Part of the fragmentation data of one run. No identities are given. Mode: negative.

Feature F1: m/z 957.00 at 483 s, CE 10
416.94[1.00]|513.91[0.54]|688.97[0.50]|616.92[0.43]|636.98[0.43]|713.10[0.43]|772.85[0.43]|281.21[0.36]|347.03[0.36]|956.92[0.36]|282.40[0.32]|447.05[0.32]|538.90[0.32]|582.91[0.32]

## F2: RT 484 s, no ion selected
507.32[1.00]|598.00[0.60]|468.50[0.54]|359.00[0.51]|301.29[0.44]|925.50[0.40]|613.50[0.33]|539.72[0.31]|435.00[0.30]|378.00[0.26]|412.36[0.24]|457.67[0.20]|439.00[0.17]|548.00[0.17]

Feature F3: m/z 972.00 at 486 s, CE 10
971.86[1.00]|281.22[0.78]|599.89[0.74]|951.86[0.64]|972.36[0.54]|255.21[0.48]|749.85[0.48]|614.20[0.42]|640.03[0.40]|494.00[0.36]|465.01[0.34]|469.84[0.30]|572.86[0.30]|687.97[0.30]

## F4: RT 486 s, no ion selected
507.73[1.00]|554.00[0.25]|598.10[0.21]|455.50[0.19]|301.35[0.18]|404.87[0.18]|399.14[0.17]|613.77[0.12]|359.28[0.11]|484.90[0.11]|409.67[0.10]|419.19[0.10]|443.67[0.08]|447.20[0.08]

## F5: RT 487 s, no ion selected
507.41[1.00]|613.35[0.71]|597.67[0.46]|380.00[0.43]|322.26[0.38]|359.73[0.31]|582.43[0.21]|400.29[0.21]|471.12[0.18]|350.00[0.14]|342.17[0.13]|302.09[0.12]|389.67[0.10]|882.31[0.10]

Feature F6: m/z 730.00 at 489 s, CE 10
730.25[1.00]|729.88[0.45]|566.01[0.23]|545.91[0.22]|541.95[0.18]|486.02[0.18]|550.13[0.17]|310.96[0.17]|709.93[0.16]|525.98[0.15]|149.00[0.14]|585.90[0.14]|297.26[0.14]|422.03[0.14]

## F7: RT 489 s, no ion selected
507.41[1.00]|597.52[0.61]|613.86[0.39]|337.62[0.25]|322.25[0.21]|301.87[0.19]|358.60[0.14]|340.95[0.13]|404.75[0.10]|589.25[0.09]|424.50[0.08]|394.33[0.07]|480.50[0.07]|456.40[0.06]

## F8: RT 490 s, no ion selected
507.41[1.00]|597.63[0.41]|359.00[0.17]|462.91[0.14]|342.62[0.12]|452.00[0.10]|395.77[0.09]|387.10[0.07]|379.00[0.06]|302.00[0.05]|581.00[0.05]|391.14[0.05]|613.32[0.05]|371.57[0.04]

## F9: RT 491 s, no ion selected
507.48[1.00]|597.86[0.48]|301.49[0.19]|539.93[0.19]|387.50[0.14]|553.69[0.13]|319.06[0.10]|483.22[0.10]|427.21[0.09]|582.56[0.08]|680.58[0.08]|365.25[0.07]|398.52[0.07]|378.69[0.07]

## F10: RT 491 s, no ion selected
507.46[1.00]|597.49[0.12]|445.38[0.08]|565.11[0.05]|613.78[0.04]|339.00[0.04]|475.85[0.04]|540.57[0.04]|554.89[0.03]|363.40[0.03]|522.27[0.03]|720.00[0.03]|583.00[0.02]|335.00[0.02]

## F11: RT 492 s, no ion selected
507.52[1.00]|613.91[0.13]|358.36[0.12]|383.31[0.12]|400.43[0.10]|597.44[0.09]|553.36[0.08]|372.00[0.06]|430.88[0.06]|486.50[0.06]|681.78[0.06]|670.00[0.04]|423.00[0.04]|390.27[0.03]

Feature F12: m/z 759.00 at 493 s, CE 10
758.82[1.00]|494.90[0.75]|535.02[0.64]|490.92[0.57]|574.86[0.57]|638.92[0.57]|530.88[0.53]|506.87[0.52]|526.87[0.49]|514.90[0.48]|554.86[0.46]|428.88[0.45]|658.85[0.45]|738.90[0.45]

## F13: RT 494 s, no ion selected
507.42[1.00]|301.11[0.20]|315.00[0.15]|358.44[0.15]|430.25[0.09]|404.27[0.08]|680.92[0.08]|384.00[0.08]|553.90[0.07]|340.82[0.07]|424.00[0.06]|473.00[0.06]|398.00[0.04]|447.40[0.03]

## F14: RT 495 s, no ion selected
507.37[1.00]|681.83[0.35]|358.88[0.30]|378.29[0.30]|339.73[0.25]|407.25[0.20]|319.22[0.18]|532.00[0.15]|302.47[0.14]|314.86[0.14]|418.38[0.12]|324.33[0.10]|400.75[0.10]|596.29[0.08]

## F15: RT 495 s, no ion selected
359.10[1.00]|507.37[0.47]|554.50[0.47]|321.13[0.41]|443.80[0.39]|362.65[0.21]|339.65[0.20]|402.85[0.20]|427.71[0.20]|477.50[0.18]|929.60[0.18]|301.50[0.17]|367.75[0.17]|389.57[0.15]

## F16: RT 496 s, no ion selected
338.95[1.00]|381.00[1.00]|532.00[0.86]|301.29[0.62]|358.91[0.48]|363.90[0.43]|440.00[0.40]|507.76[0.33]|516.33[0.33]|418.86[0.29]|553.00[0.29]|598.60[0.29]|351.50[0.14]|423.40[0.14]

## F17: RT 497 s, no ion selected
301.42[1.00]|419.00[0.91]|358.82[0.88]|339.70[0.85]|371.20[0.85]|507.46[0.58]|656.00[0.48]|461.29[0.45]|592.00[0.45]|395.31[0.42]|473.14[0.39]|319.88[0.36]|449.87[0.33]|428.25[0.24]

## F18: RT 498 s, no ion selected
506.60[1.00]|341.86[0.80]|719.50[0.80]|359.75[0.70]|321.79[0.60]|410.00[0.57]|452.75[0.50]|314.88[0.47]|301.12[0.40]|883.60[0.40]|581.29[0.30]|500.00[0.27]|480.50[0.23]|540.50[0.20]

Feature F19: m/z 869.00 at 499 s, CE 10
314.99[1.00]|868.85[0.80]|788.93[0.78]|725.12[0.76]|682.89[0.75]|644.95[0.71]|808.90[0.63]|413.06[0.59]|729.39[0.51]|431.00[0.49]|564.86[0.49]|627.04[0.49]|500.97[0.46]|545.00[0.44]

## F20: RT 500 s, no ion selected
318.80[1.00]|338.56[0.89]|419.56[0.67]|358.90[0.55]|386.50[0.45]|608.00[0.44]|350.75[0.29]|448.33[0.25]|302.00[0.22]|377.40[0.22]|529.00[0.22]|688.00[0.22]|398.85[0.18]|428.15[0.18]

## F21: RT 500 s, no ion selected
358.94[1.00]|465.00[0.97]|407.00[0.87]|419.00[0.87]|393.80[0.52]|772.00[0.48]|301.08[0.29]|398.17[0.29]|338.88[0.19]|428.40[0.19]|567.60[0.19]|705.40[0.19]|761.64[0.16]|314.71[0.10]

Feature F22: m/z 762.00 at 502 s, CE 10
761.90[1.00]|721.94[0.89]|376.90[0.83]|741.91[0.72]|661.69[0.56]|517.93[0.48]|614.04[0.46]|437.90[0.41]|484.95[0.39]|489.85[0.39]|553.95[0.39]|561.56[0.39]|563.50[0.39]|577.88[0.39]

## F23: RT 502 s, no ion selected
389.40[1.00]|427.00[1.00]|338.00[0.80]|358.62[0.80]|301.40[0.60]|405.21[0.60]|342.00[0.40]|418.86[0.40]|438.60[0.20]|506.29[0.20]|335.50[0.17]|392.86[0.17]|422.50[0.13]|442.71[0.10]

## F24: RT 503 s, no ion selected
343.16[1.00]|598.64[0.49]|452.11[0.39]|484.20[0.39]|358.00[0.37]|301.40[0.33]|384.88[0.33]|422.50[0.33]|413.00[0.31]|316.25[0.27]|320.75[0.24]|532.57[0.20]|713.00[0.18]|440.00[0.16]

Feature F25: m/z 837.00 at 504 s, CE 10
836.84[1.00]|592.89[0.50]|816.85[0.50]|776.89[0.41]|612.89[0.35]|443.01[0.34]|648.93[0.31]|572.95[0.29]|609.01[0.29]|663.32[0.29]|504.86[0.27]|796.86[0.27]|429.17[0.26]|708.86[0.26]

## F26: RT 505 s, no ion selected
342.18[1.00]|335.52[0.88]|357.88[0.70]|314.86[0.40]|322.64[0.40]|301.47[0.37]|379.25[0.37]|435.30[0.25]|592.60[0.20]|627.00[0.20]|400.22[0.12]|607.40[0.12]|386.50[0.10]|507.40[0.10]

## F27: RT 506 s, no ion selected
359.16[1.00]|763.00[0.33]|532.16[0.30]|301.36[0.23]|405.82[0.20]|794.00[0.19]|497.18[0.19]|379.00[0.17]|355.57[0.14]|384.75[0.14]|469.50[0.12]|346.00[0.07]|419.33[0.07]|323.22[0.06]

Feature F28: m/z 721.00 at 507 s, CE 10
720.90[1.00]|556.94[0.41]|400.95[0.40]|536.92[0.36]|680.90[0.34]|496.92[0.32]|560.97[0.32]|470.89[0.31]|393.01[0.29]|600.94[0.29]|439.86[0.28]|512.92[0.26]|475.03[0.26]|534.93[0.25]

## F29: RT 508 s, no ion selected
418.96[1.00]|512.73[0.86]|323.90[0.69]|491.40[0.69]|358.95[0.39]|338.40[0.33]|660.00[0.33]|343.18[0.28]|382.00[0.22]|578.20[0.22]|302.60[0.17]|388.00[0.17]|393.40[0.17]|465.40[0.17]

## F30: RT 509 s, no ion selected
359.21[1.00]|343.13[0.46]|513.88[0.32]|301.74[0.29]|522.82[0.18]|649.18[0.18]|405.25[0.14]|721.71[0.11]|817.88[0.11]|412.29[0.05]|509.00[0.05]|674.29[0.05]

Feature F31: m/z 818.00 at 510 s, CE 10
777.86[1.00]|529.90[0.90]|297.19[0.85]|399.02[0.77]|502.00[0.77]|737.86[0.77]|593.98[0.74]|461.92[0.72]|817.85[0.72]|573.90[0.64]|455.98[0.62]|633.90[0.62]|818.04[0.62]|477.96[0.59]

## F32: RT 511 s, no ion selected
359.05[1.00]|401.58[0.62]|671.44[0.62]|407.93[0.40]|336.88[0.28]|301.64[0.26]|365.00[0.23]|487.30[0.23]|343.05[0.22]|377.40[0.18]|436.00[0.14]|792.00[0.14]|314.89[0.11]|322.75[0.11]

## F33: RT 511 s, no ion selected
359.09[1.00]|335.25[0.85]|322.19[0.77]|419.44[0.64]|405.89[0.57]|385.88[0.53]|507.00[0.45]|340.79[0.34]|429.86[0.26]|314.82[0.19]|445.83[0.19]|479.25[0.15]|550.40[0.11]|492.36[0.09]

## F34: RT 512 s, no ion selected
322.80[1.00]|358.71[0.52]|301.16[0.29]|340.44[0.28]|438.91[0.24]|442.50[0.24]|426.00[0.16]|452.86[0.16]|314.78[0.15]|386.43[0.13]|457.18[0.13]|464.17[0.13]|399.50[0.11]|488.80[0.11]

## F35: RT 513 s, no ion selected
378.94[1.00]|340.44[0.76]|321.22[0.48]|409.00[0.39]|531.00[0.33]|358.67[0.30]|427.67[0.30]|444.69[0.26]|301.57[0.20]|344.70[0.20]|333.00[0.15]|493.40[0.15]|399.00[0.13]|386.15[0.09]

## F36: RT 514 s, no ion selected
408.00[1.00]|496.74[0.91]|342.47[0.71]|575.05[0.62]|454.44[0.31]|601.25[0.24]|388.43[0.22]|449.00[0.20]|322.00[0.18]|612.00[0.18]|637.60[0.13]|651.40[0.13]|302.00[0.09]|699.29[0.07]

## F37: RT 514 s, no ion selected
352.00[1.00]|508.83[0.48]|531.76[0.27]|378.81[0.24]|321.07[0.23]|340.00[0.20]|397.31[0.12]|404.86[0.12]|418.00[0.10]|624.60[0.10]|301.69[0.08]|358.64[0.08]|429.18[0.08]|456.82[0.08]

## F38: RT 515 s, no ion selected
399.06[1.00]|406.16[0.68]|513.00[0.50]|554.79[0.41]|377.40[0.36]|358.83[0.32]|834.75[0.32]|342.74[0.30]|335.00[0.27]|432.60[0.27]|367.25[0.23]|314.73[0.18]|322.09[0.18]|705.89[0.16]

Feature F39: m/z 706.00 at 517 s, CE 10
705.90[1.00]|521.96[0.66]|706.23[0.60]|645.90[0.58]|685.96[0.55]|388.99[0.51]|481.97[0.49]|336.04[0.45]|625.92[0.44]|586.34[0.42]|369.01[0.41]|253.20[0.39]|474.00[0.33]|501.90[0.29]

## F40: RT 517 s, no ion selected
488.80[1.00]|378.76[0.74]|418.14[0.47]|399.00[0.32]|302.78[0.29]|340.25[0.26]|355.00[0.24]|576.00[0.24]|790.00[0.24]|405.25[0.21]|390.60[0.16]|533.33[0.13]|320.00[0.11]|362.00[0.11]

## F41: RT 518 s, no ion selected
359.10[1.00]|339.07[0.67]|540.00[0.67]|585.50[0.61]|323.79[0.45]|404.85[0.41]|458.86[0.35]|699.00[0.31]|490.27[0.27]|322.00[0.24]|385.40[0.24]|469.40[0.24]|561.57[0.22]|445.80[0.20]

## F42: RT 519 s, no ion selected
354.29[1.00]|314.36[0.42]|322.22[0.31]|585.75[0.31]|391.33[0.29]|399.11[0.29]|452.31[0.29]|418.86[0.25]|339.57[0.23]|510.18[0.21]|733.15[0.19]|653.78[0.15]|319.27[0.12]|571.60[0.12]

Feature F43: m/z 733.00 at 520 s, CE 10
732.89[1.00]|632.86[0.60]|529.04[0.52]|652.91[0.50]|712.84[0.42]|416.91[0.37]|412.94[0.33]|548.94[0.33]|480.96[0.32]|592.93[0.30]|468.95[0.30]|508.93[0.30]|306.98[0.29]|426.89[0.27]

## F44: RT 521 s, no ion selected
562.29[1.00]|349.89[0.97]|374.89[0.62]|378.75[0.55]|497.50[0.55]|883.75[0.55]|302.52[0.52]|405.71[0.52]|425.00[0.52]|319.50[0.38]|385.57[0.34]|324.18[0.31]|358.91[0.28]|338.71[0.21]

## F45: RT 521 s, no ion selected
378.47[1.00]|321.18[0.86]|438.00[0.78]|359.15[0.56]|366.85[0.36]|392.60[0.33]|451.60[0.33]|531.91[0.33]|339.57[0.28]|566.25[0.28]|314.71[0.25]|498.75[0.22]|675.25[0.22]|486.60[0.17]

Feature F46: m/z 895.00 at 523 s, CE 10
894.86[1.00]|734.85[0.65]|650.85[0.36]|630.96[0.36]|605.00[0.34]|730.91[0.34]|876.80[0.33]|468.93[0.32]|682.95[0.31]|366.96[0.31]|628.85[0.29]|337.01[0.28]|566.99[0.27]|690.86[0.27]

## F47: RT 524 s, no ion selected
358.87[1.00]|322.22[0.95]|342.35[0.55]|574.25[0.53]|367.73[0.47]|456.00[0.42]|399.00[0.39]|499.00[0.24]|386.00[0.21]|484.00[0.21]|541.25[0.21]|566.88[0.16]|374.20[0.11]|301.71[0.08]

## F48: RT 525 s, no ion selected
302.53[1.00]|354.69[0.64]|467.11[0.59]|323.00[0.55]|419.68[0.50]|359.00[0.45]|563.18[0.45]|452.71[0.41]|340.00[0.36]|426.33[0.36]|314.88[0.27]|927.50[0.27]|444.15[0.23]|362.00[0.18]

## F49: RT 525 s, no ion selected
359.02[1.00]|302.00[0.29]|458.29[0.29]|388.25[0.27]|315.00[0.22]|321.50[0.22]|340.18[0.19]|398.50[0.19]|444.73[0.19]|562.33[0.17]|351.33[0.10]|406.00[0.10]|409.67[0.10]|531.91[0.10]

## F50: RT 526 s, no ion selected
518.00[1.00]|358.67[0.80]|533.00[0.51]|398.56[0.44]|497.50[0.44]|465.25[0.37]|302.69[0.34]|404.35[0.32]|314.94[0.27]|339.18[0.24]|709.00[0.22]|377.25[0.20]|368.60[0.15]|439.50[0.15]

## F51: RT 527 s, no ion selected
398.30[1.00]|426.71[1.00]|405.00[0.86]|532.21[0.82]|362.36[0.77]|471.00[0.73]|726.40[0.68]|352.46[0.64]|334.00[0.55]|441.40[0.55]|318.12[0.45]|336.00[0.36]|390.20[0.36]|432.00[0.36]

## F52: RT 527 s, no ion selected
405.88[1.00]|339.40[0.88]|568.57[0.67]|385.00[0.65]|531.91[0.43]|445.00[0.41]|377.00[0.35]|420.25[0.35]|318.75[0.31]|354.73[0.24]|582.60[0.24]|492.00[0.20]|703.83[0.18]|463.25[0.16]

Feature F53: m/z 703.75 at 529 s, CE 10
703.94[1.00]|454.00[0.55]|338.97[0.43]|703.41[0.41]|450.99[0.40]|603.88[0.37]|683.87[0.34]|438.06[0.29]|367.05[0.28]|479.82[0.28]|621.88[0.26]|214.20[0.24]|431.90[0.24]|527.85[0.23]

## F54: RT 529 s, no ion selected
338.33[1.00]|382.46[0.84]|408.72[0.70]|323.07[0.51]|357.96[0.51]|302.69[0.33]|592.88[0.33]|655.12[0.33]|429.14[0.28]|314.85[0.23]|349.57[0.23]|479.57[0.23]|375.42[0.21]|398.71[0.21]

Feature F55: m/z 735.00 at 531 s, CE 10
734.89[1.00]|674.86[0.49]|714.88[0.47]|694.88[0.45]|510.89[0.37]|550.91[0.34]|491.05[0.34]|374.96[0.30]|590.89[0.27]|614.92[0.27]|528.93[0.26]|530.91[0.26]|610.87[0.26]|431.10[0.24]

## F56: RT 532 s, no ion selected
358.71[1.00]|567.50[0.32]|342.71[0.31]|318.31[0.24]|451.57[0.17]|397.00[0.15]|447.20[0.14]|480.60[0.10]|511.40[0.10]|304.00[0.07]|362.71[0.05]|384.29[0.05]|561.29[0.05]

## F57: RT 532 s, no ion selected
301.88[1.00]|358.38[0.85]|373.73[0.67]|478.00[0.67]|540.00[0.67]|654.50[0.67]|404.27[0.44]|566.50[0.44]|592.00[0.44]|759.50[0.44]|464.43[0.41]|342.82[0.37]|509.43[0.37]|316.00[0.30]

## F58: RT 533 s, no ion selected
321.93[1.00]|389.00[0.81]|439.00[0.81]|302.75[0.77]|339.00[0.65]|419.00[0.58]|446.75[0.58]|989.25[0.58]|512.00[0.35]|358.12[0.23]|490.60[0.23]|342.17[0.12]

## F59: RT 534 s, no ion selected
338.86[1.00]|358.17[0.90]|449.50[0.65]|400.00[0.56]|405.23[0.44]|491.00[0.44]|390.43[0.42]|418.00[0.42]|322.87[0.35]|480.00[0.25]|533.25[0.23]|362.92[0.19]|302.40[0.15]|410.60[0.12]

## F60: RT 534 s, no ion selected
398.69[1.00]|320.86[0.97]|340.17[0.88]|495.31[0.78]|358.59[0.50]|418.50[0.50]|619.00[0.47]|481.69[0.44]|370.00[0.41]|532.07[0.31]|537.76[0.22]|406.00[0.12]|488.50[0.12]|437.29[0.09]

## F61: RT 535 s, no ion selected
358.80[1.00]|341.40[0.49]|303.29[0.32]|322.79[0.21]|404.00[0.21]|398.00[0.19]|418.25[0.18]|462.00[0.14]|542.00[0.14]|621.14[0.14]|423.18[0.12]|647.00[0.09]|750.25[0.09]|364.89[0.08]

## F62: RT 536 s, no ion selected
398.95[1.00]|322.00[0.77]|341.56[0.77]|385.00[0.63]|362.43[0.47]|314.76[0.33]|380.33[0.33]|358.60[0.26]|418.85[0.26]|603.00[0.23]|301.25[0.19]|332.00[0.19]|452.00[0.19]|512.75[0.19]

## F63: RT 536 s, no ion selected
358.98[1.00]|340.44[0.44]|568.60[0.41]|536.85[0.38]|445.00[0.34]|405.33[0.33]|586.00[0.30]|354.83[0.23]|398.20[0.16]|738.00[0.15]|427.67[0.13]|463.25[0.13]|476.00[0.13]|532.80[0.13]

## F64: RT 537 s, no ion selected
315.00[1.00]|385.85[0.44]|561.88[0.30]|418.47[0.26]|427.26[0.24]|464.40[0.22]|303.18[0.19]|531.29[0.17]|350.67[0.15]|716.75[0.15]|335.40[0.11]|372.56[0.11]|446.60[0.11]|322.85[0.09]

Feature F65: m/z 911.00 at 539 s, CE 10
911.38[1.00]|604.97[0.88]|626.95[0.85]|666.89[0.81]|910.83[0.73]|850.87[0.67]|496.86[0.66]|810.95[0.57]|641.04[0.54]|298.98[0.51]|494.95[0.48]|602.94[0.46]|658.96[0.46]|492.94[0.45]

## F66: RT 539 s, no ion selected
399.30[1.00]|553.33[0.88]|358.66[0.83]|387.00[0.80]|342.90[0.40]|430.25[0.38]|509.00[0.30]|322.00[0.20]|446.45[0.20]|468.00[0.20]|501.25[0.20]|587.40[0.15]|407.64[0.12]|392.00[0.10]

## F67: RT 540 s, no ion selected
341.36[1.00]|358.40[0.79]|397.43[0.64]|302.38[0.62]|319.00[0.46]|421.50[0.31]|496.00[0.31]|386.87[0.28]|511.81[0.26]|533.00[0.26]|442.71[0.23]|557.33[0.21]|416.00[0.10]|669.50[0.05]

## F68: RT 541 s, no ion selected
320.46[1.00]|341.09[0.95]|344.84[0.77]|406.00[0.55]|509.40[0.38]|358.82[0.32]|387.00[0.30]|531.50[0.28]|552.14[0.28]|374.17[0.25]|790.43[0.25]|400.00[0.22]|418.83[0.22]|431.80[0.20]

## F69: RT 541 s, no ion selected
384.38[1.00]|463.35[0.83]|448.14[0.71]|319.29[0.66]|358.94[0.63]|341.00[0.51]|301.20[0.44]|420.00[0.37]|314.83[0.34]|567.56[0.32]|858.00[0.29]|398.62[0.24]|362.00[0.20]|532.29[0.15]

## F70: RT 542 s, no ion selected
359.06[1.00]|453.24[0.36]|567.00[0.32]|422.36[0.30]|533.46[0.28]|486.85[0.25]|369.00[0.22]|339.59[0.21]|398.75[0.21]|645.00[0.15]|314.69[0.14]|430.00[0.12]|462.86[0.12]|322.17[0.10]

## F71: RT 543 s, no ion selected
359.29[1.00]|418.71[0.64]|647.50[0.43]|929.79[0.43]|380.67[0.33]|575.00[0.29]|425.57[0.24]|623.00[0.21]|368.00[0.19]|531.60[0.17]|341.15[0.12]|444.00[0.10]|498.00[0.10]|448.50[0.05]

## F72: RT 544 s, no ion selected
449.00[1.00]|507.00[0.77]|341.29[0.72]|492.80[0.51]|532.25[0.46]|559.00[0.46]|592.60[0.46]|399.17[0.44]|358.85[0.38]|910.89[0.36]|314.76[0.33]|463.00[0.31]|468.00[0.31]|386.43[0.26]

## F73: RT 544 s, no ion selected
359.43[1.00]|597.91[0.84]|399.00[0.71]|524.25[0.60]|322.00[0.49]|405.00[0.40]|314.20[0.36]|333.40[0.27]|931.00[0.20]|441.25[0.18]|302.29[0.13]|339.00[0.13]|418.88[0.13]|470.50[0.09]

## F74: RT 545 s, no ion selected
537.00[1.00]|368.86[0.88]|359.21[0.85]|341.36[0.73]|419.20[0.73]|322.50[0.48]|405.75[0.45]|533.00[0.30]|555.00[0.27]|572.80[0.24]|362.47[0.21]|349.71[0.18]|398.00[0.18]|967.15[0.15]

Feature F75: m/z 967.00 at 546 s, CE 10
967.35[1.00]|328.94[0.53]|578.94[0.51]|742.97[0.50]|619.00[0.46]|315.03[0.43]|662.91[0.41]|299.00[0.39]|666.94[0.39]|966.89[0.39]|560.92[0.34]|926.84[0.33]|634.92[0.31]|436.90[0.30]

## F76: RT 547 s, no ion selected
404.00[1.00]|512.00[0.91]|464.50[0.82]|451.50[0.62]|524.00[0.50]|423.50[0.47]|302.33[0.41]|309.67[0.41]|343.89[0.41]|314.80[0.35]|318.80[0.29]|380.43[0.29]|358.42[0.26]|567.82[0.26]

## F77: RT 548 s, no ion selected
359.06[1.00]|388.53[0.52]|402.85[0.26]|446.36[0.26]|742.00[0.24]|503.21[0.20]|631.00[0.20]|551.71[0.17]|339.67[0.16]|473.33[0.16]|367.38[0.11]|426.18[0.11]|319.25[0.09]|911.00[0.09]

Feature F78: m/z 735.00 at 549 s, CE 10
734.88[1.00]|590.91[0.72]|674.92[0.68]|634.89[0.62]|470.92[0.62]|442.94[0.51]|714.84[0.48]|490.90[0.46]|588.94[0.46]|486.94[0.43]|530.88[0.42]|435.00[0.42]|654.89[0.41]|694.88[0.38]

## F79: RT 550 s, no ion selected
358.64[1.00]|401.92[0.53]|301.35[0.43]|423.75[0.32]|322.50[0.29]|376.30[0.20]|484.12[0.18]|462.17[0.13]|708.43[0.13]|506.00[0.11]|685.25[0.11]|818.75[0.11]|492.29[0.08]|568.33[0.07]

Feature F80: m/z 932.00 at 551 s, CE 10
193.02[1.00]|213.01[0.31]|791.85[0.31]|771.86[0.31]|931.80[0.29]|911.90[0.26]|647.85[0.21]|519.93[0.19]|551.99[0.19]|767.92[0.16]|407.15[0.13]|435.00[0.13]|695.81[0.13]|687.96[0.12]

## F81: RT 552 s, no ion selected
358.89[1.00]|403.78[0.96]|335.00[0.78]|387.36[0.67]|573.87[0.48]|486.55[0.41]|315.43[0.37]|339.57[0.37]|506.55[0.30]|673.25[0.30]|439.40[0.22]|378.36[0.19]|398.36[0.19]|607.64[0.19]

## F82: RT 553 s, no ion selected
342.95[1.00]|302.82[0.71]|910.10[0.67]|493.00[0.59]|358.38[0.49]|548.50[0.46]|314.78[0.43]|320.62[0.43]|363.50[0.43]|467.50[0.38]|507.19[0.26]|424.60[0.20]|448.60[0.20]|688.00[0.20]

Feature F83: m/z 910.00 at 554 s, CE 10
523.95[1.00]|910.34[0.81]|587.97[0.69]|750.05[0.69]|685.86[0.65]|743.89[0.58]|626.03[0.46]|703.89[0.46]|170.99[0.35]|464.15[0.35]|305.09[0.31]|741.71[0.31]|577.89[0.27]|723.51[0.27]

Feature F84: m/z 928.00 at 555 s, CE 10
928.05[1.00]|532.00[0.31]|471.01[0.08]|565.89[0.06]|659.84[0.06]|525.90[0.05]|563.95[0.05]|333.13[0.05]|649.89[0.05]|530.91[0.05]|169.00[0.04]|356.97[0.04]|627.95[0.04]|661.85[0.04]

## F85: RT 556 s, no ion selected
398.62[1.00]|358.43[0.88]|507.00[0.80]|303.33[0.66]|374.00[0.66]|343.36[0.59]|368.50[0.59]|418.79[0.56]|404.86[0.44]|540.00[0.44]|910.09[0.44]|337.57[0.41]|609.14[0.41]|448.75[0.39]

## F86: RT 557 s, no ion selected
359.45[1.00]|403.50[0.97]|366.75[0.86]|379.00[0.86]|537.40[0.74]|399.21[0.71]|613.00[0.51]|642.00[0.46]|346.71[0.26]|587.71[0.26]|315.25[0.23]|323.50[0.23]|338.80[0.23]|477.00[0.23]

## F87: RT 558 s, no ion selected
358.62[1.00]|583.00[0.58]|404.48[0.56]|416.00[0.44]|369.84[0.42]|607.25[0.39]|539.50[0.37]|483.00[0.34]|322.83[0.29]|567.73[0.29]|772.00[0.29]|523.25[0.24]|652.00[0.19]|339.25[0.16]

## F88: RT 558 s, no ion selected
412.50[1.00]|567.85[0.80]|302.46[0.77]|418.82[0.73]|358.93[0.67]|352.00[0.53]|324.25[0.50]|405.18[0.40]|429.00[0.40]|397.53[0.37]|375.18[0.33]|434.50[0.33]|471.57[0.33]|602.00[0.33]

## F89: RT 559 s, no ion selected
359.03[1.00]|665.78[0.52]|599.75[0.43]|368.71[0.36]|388.23[0.36]|419.16[0.36]|488.15[0.36]|508.00[0.28]|504.33[0.26]|773.00[0.25]|465.36[0.23]|314.82[0.16]|461.18[0.16]|746.18[0.16]

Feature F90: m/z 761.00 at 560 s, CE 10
760.97[1.00]|556.92[0.79]|509.02[0.62]|577.00[0.51]|368.95[0.48]|496.99[0.46]|616.96[0.42]|700.89[0.40]|720.88[0.40]|357.10[0.37]|536.90[0.37]|620.87[0.37]|413.16[0.36]|492.86[0.35]

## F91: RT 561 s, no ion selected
567.51[1.00]|424.14[0.49]|419.00[0.38]|637.33[0.36]|379.10[0.32]|355.77[0.25]|468.75[0.24]|506.00[0.24]|652.54[0.24]|714.00[0.23]|358.75[0.20]|545.00[0.20]|301.00[0.18]|398.90[0.18]

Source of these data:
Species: Mus musculus
Mass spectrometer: ABI Sciex 5500 QTrap
This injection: genotype: Gpx4 knockout; method: precursor scan 255, negative mode, C18; material: embryonic eye lens; time: embryonic day 18.5; sample source: Eye lens tissue; chromatography: Reversed phase; Thermo Accucore C18 (100 x 4.6mm, 2um)
Dataset: Deficiency in glutathione peroxidase 4 (GPX4) results in abnormal lens development and newborn cataract
